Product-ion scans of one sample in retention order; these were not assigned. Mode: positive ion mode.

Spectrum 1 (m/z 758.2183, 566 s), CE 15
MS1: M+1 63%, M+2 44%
758.2174: 26.86; 637.1031: 10.62; 547.5193: 14.20; 503.1025: 11.49; 430.0870: 11.70; 429.0830: 25.02;
415.0430: 17.09; 355.0733: 18.48; 342.0184: 14.31; 341.0170: 40.97; 281.0513: 100.00; 222.0867: 15.38;
221.0843: 22.38; 207.0312: 13.98

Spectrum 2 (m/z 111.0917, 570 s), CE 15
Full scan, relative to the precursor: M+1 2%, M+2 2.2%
106.0820: 50.00; 104.0088: 35.42; 97.8704: 22.85; 96.0547: 42.85; 89.1158: 52.88; 62.9214: 100.00

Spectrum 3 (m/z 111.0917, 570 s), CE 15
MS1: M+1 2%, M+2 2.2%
64.2156: 100.00

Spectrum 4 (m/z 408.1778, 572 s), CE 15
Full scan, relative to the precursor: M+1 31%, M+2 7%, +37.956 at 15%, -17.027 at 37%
373.1373: 12.68; 332.3143: 12.32; 288.1231: 13.04; 253.1174: 21.79; 225.1212: 23.03; 214.2240: 12.50;
208.0973: 89.45; 207.1126: 17.86; 181.1004: 18.03; 180.1009: 100.00; 152.1076: 20.06; 136.0853: 13.89;
135.0827: 37.33; 135.0781: 25.98

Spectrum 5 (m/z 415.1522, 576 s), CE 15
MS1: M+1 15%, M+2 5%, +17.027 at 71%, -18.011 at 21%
341.3188: 39.77; 311.0608: 29.54; 280.1151: 38.65; 277.1172: 42.04; 261.0919: 38.65; 232.0982: 100.00;
224.1294: 47.73; 189.0934: 27.83; 178.0946: 32.40; 171.0830: 49.44; 159.0781: 52.29; 145.1001: 30.66;
128.0680: 27.93; 122.0631: 27.83

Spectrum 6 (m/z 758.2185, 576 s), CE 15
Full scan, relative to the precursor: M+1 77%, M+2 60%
758.2248: 60.84; 723.9503: 22.03; 503.1054: 30.49; 415.0407: 25.88; 356.0693: 22.03; 355.0692: 31.03;
342.0193: 29.86; 341.0152: 41.89; 281.0584: 19.43; 281.0505: 100.00; 221.0841: 42.21; 207.0328: 27.71;
147.0676: 47.36; 73.0461: 18.52

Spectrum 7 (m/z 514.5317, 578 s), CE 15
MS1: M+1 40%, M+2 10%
514.5370: 100.00; 477.1671: 12.08; 459.0190: 7.15; 423.4771: 10.08; 422.4716: 37.72; 399.2674: 6.51;
381.4101: 9.14; 358.6872: 8.61; 332.1411: 7.35; 332.1001: 12.19; 308.1060: 7.56; 288.1216: 11.03;
240.2655: 22.81; 215.0714: 5.78

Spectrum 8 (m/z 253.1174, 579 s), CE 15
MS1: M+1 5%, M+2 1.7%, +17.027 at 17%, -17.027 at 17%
238.1016: 55.96; 201.9100: 19.12; 194.1177: 30.88; 191.0702: 15.03; 180.1031: 100.00; 179.0702: 40.09;
167.1065: 15.87; 165.1362: 14.20; 165.0649: 25.88; 158.9597: 30.05; 147.0818: 27.56; 145.0313: 15.87;
135.0811: 14.20; 108.0802: 23.29

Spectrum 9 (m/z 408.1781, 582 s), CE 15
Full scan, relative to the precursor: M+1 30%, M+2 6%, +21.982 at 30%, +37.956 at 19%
386.6986: 14.77; 385.1126: 17.38; 286.0728: 26.17; 253.1158: 25.83; 225.1232: 14.01; 208.0979: 59.62;
180.1014: 100.00; 163.0936: 13.65; 163.0772: 27.37; 139.0583: 15.14; 135.0802: 43.70; 134.0947: 14.01;
95.0856: 17.00; 91.0536: 16.82

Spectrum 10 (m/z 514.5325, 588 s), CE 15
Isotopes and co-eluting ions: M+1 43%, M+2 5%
514.5333: 100.00; 465.1639: 12.25; 464.1824: 14.00; 458.4121: 16.06; 443.0268: 9.55; 439.4166: 12.72;
423.4718: 10.82; 422.4702: 46.88; 366.2797: 8.91; 277.1222: 9.06; 240.2699: 36.33; 166.0844: 8.59;
165.1944: 18.13; 77.0504: 9.86

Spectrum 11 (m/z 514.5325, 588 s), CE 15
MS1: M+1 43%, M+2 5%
514.5332: 100.00; 485.5358: 5.01; 447.1727: 7.27; 424.4811: 4.34; 423.4697: 6.05; 422.4719: 27.15;
378.1638: 4.85; 361.1399: 4.43; 270.1128: 5.51; 241.2672: 6.37; 240.2687: 26.15; 187.1437: 6.85;
186.1046: 4.76; 122.9927: 6.02

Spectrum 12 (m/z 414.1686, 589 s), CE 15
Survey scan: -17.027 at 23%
378.2524: 29.54; 327.9607: 27.37; 278.1053: 32.74; 277.1401: 27.73; 261.7904: 48.51; 255.0446: 32.10;
249.1240: 55.47; 232.0961: 31.59; 217.8098: 29.91; 204.1036: 100.00; 176.1837: 34.67; 150.0548: 28.47;
91.0544: 27.37; 73.9136: 32.10

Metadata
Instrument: Waters SYNAPT G2-S
